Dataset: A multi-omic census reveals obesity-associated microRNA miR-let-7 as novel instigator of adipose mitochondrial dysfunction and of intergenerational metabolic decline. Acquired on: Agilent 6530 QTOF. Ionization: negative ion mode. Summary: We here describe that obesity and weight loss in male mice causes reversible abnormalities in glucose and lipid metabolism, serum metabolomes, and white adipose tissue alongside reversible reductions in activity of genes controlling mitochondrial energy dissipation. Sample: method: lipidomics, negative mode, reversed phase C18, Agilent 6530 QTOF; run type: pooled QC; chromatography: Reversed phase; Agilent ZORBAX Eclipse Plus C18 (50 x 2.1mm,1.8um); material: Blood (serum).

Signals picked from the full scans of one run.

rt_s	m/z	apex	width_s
112	664.378	2.6e4	8
112	740.365	8.0e3	9
113	413.288	1.7e4	6
113	558.331	3.8e3	9
114	251.199	9.6e3	6
119	562.311	3.4e3	7
120	480.307	2.3e4	7
125	608.391	8.1e3	8
126	239.058	1.1e4	7
126	313.076	6.6e3	6
127	391.206	7.3e3	7
128	227.200	1.4e5	6
128	309.202	2.4e4	6
128	473.209	3.7e3	7
138	277.215	8.1e4	8
139	359.218	1.2e4	9
139	389.288	5.8e3	9
141	301.214	9.2e3	8
144	596.390	4.4e3	8
146	575.211	4.1e3	7
146	417.221	3.4e4	6
146	499.222	1.2e4	7
146	411.204	7.2e3	7
146	338.196	4.2e3	8
147	253.216	7.7e5	6
147	335.218	1.2e5	6
147	529.421	1.0e4	5
147	611.424	8.5e3	5
147	493.207	5.1e3	7
147	389.190	5.2e3	8
147	581.228	4.3e3	8
147	693.427	4.2e3	5
148	465.302	1.4e5	7
148	547.305	2.2e4	8
148	415.304	1.7e4	6
148	550.283	4.5e3	8
154	499.168	4.1e3	2
154	499.217	3.5e3	2
158	467.316	5.2e3	6
158	421.155	3.8e3	49
